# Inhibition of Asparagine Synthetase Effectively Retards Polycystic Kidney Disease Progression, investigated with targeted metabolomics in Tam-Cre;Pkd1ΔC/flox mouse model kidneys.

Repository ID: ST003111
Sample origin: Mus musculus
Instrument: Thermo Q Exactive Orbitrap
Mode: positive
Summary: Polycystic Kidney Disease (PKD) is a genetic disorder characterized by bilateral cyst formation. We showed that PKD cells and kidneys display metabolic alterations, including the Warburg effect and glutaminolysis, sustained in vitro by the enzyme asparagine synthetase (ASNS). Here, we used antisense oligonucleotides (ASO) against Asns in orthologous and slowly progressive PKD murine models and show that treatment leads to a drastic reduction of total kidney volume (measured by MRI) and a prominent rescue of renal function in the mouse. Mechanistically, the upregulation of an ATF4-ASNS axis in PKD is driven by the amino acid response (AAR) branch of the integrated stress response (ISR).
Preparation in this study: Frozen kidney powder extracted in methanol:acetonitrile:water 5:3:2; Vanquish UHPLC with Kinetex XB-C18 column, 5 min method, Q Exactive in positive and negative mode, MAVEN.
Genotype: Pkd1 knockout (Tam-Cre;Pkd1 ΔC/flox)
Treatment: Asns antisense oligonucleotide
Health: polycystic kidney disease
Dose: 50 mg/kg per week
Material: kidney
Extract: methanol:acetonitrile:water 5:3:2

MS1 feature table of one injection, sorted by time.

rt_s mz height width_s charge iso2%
113 391.284 1.3e5 1 - -
113 255.207 9.7e4 1 - -
113 333.650 8.0e4 1 - -
113 383.204 5.9e4 7 - -
113 266.139 5.8e4 1 - -
113 271.079 5.5e4 1 - -
114 137.133 1.0e6 2 1 -
114 188.201 9.6e5 1 1 -
114 127.112 4.2e5 2 - -
114 145.122 2.3e5 2 - -
114 284.058 2.3e5 2 - -
114 81.070 1.5e5 2 - -
114 325.227 1.1e5 1 - -
114 286.058 1.1e5 1 - -
114 258.116 9.0e4 1 - -
114 152.016 5.3e4 1 - -
114 135.117 5.2e4 5 - -
114 291.137 5.2e4 1 - -
114 113.964 1.3e6 19 - -
114 114.073 4.7e5 8 - -
114 222.693 2.6e5 1 - -
114 243.088 2.5e5 1 - -
114 171.530 1.4e5 1 - -
114 488.242 1.2e5 1 - -
114 269.137 1.0e5 4 - -
114 358.259 8.6e4 1 - -
114 221.154 8.3e4 5 - -
114 237.149 6.7e4 4 - -
114 95.086 6.3e4 5 - -
114 223.094 6.2e4 2 - -
114 159.113 5.2e4 6 - -
114 516.299 1.0e6 2 1 -
114 480.278 7.6e5 2 1 -
114 218.121 5.8e5 2 - -
114 262.238 5.1e5 1 - -
114 202.217 4.9e5 1 - -
114 198.149 4.0e5 1 - -
114 186.112 2.9e5 2 - -
114 131.974 2.4e5 69 - -
114 216.159 2.2e5 2 - -
114 533.326 1.9e5 2 1 -
114 97.065 1.8e5 3 - -
114 504.343 1.8e5 4 1 -
114 257.157 1.1e5 1 - -
114 327.639 6.4e4 1 - -
114 462.267 5.6e4 1 - -
114 185.117 5.3e4 4 - -
114 184.485 5.1e4 6 - -
114 138.055 5.0e4 5 - -
114 274.184 1.4e6 1 1 -
114 498.289 5.7e5 2 1 -
114 388.226 3.1e5 2 1 -
114 379.295 3.0e5 1 1 -
114 538.281 1.7e5 2 - -
114 117.960 1.6e5 14 - -
114 158.190 1.5e5 1 - -
114 237.174 1.2e5 1 - -
114 339.141 1.2e5 2 - -
114 570.218 1.1e5 2 - -
114 258.170 9.0e4 2 - -
114 194.617 8.3e4 1 - -
114 306.126 8.0e4 2 - -
114 178.991 7.6e4 15 - -
114 153.993 7.5e4 10 - -
114 309.206 7.5e4 2 - -
114 526.377 6.1e4 4 - -
114 256.154 6.0e4 1 - -
114 334.186 5.8e4 1 - -
114 572.219 5.2e4 1 - -
114 420.258 4.8e4 3 - -
115 109.522 5.0e5 12 - -
115 115.964 4.1e5 14 - -
115 367.209 3.0e5 2 1 -
115 112.520 2.7e5 6 - -
115 244.227 2.2e5 1 - -
115 260.222 2.0e5 1 - -
115 216.123 1.3e5 1 - -
115 238.090 1.0e5 1 - -
115 291.196 9.0e4 1 - -
115 395.204 8.5e4 2 - -
115 128.107 7.6e4 4 - -
115 125.096 6.3e4 9 - -
115 337.162 6.2e4 2 - -
115 98.014 3.3e5 12 - -
115 345.227 2.9e5 2 1 -
115 261.127 2.7e5 2 - -
115 229.141 2.1e5 4 - -
115 89.008 2.0e5 11 - -
115 194.154 1.4e5 2 - -
115 267.157 8.7e4 3 - -
115 310.162 8.6e4 6 - -
115 240.159 8.3e4 2 - -
115 227.164 8.1e4 5 - -
115 133.975 6.4e4 8 - -
115 328.248 6.0e4 1 - -
115 400.252 5.7e4 1 - -
115 133.530 5.6e4 7 - -
115 320.295 3.0e5 6 - -
115 322.165 2.8e5 1 - -
115 514.283 2.6e5 2 - -
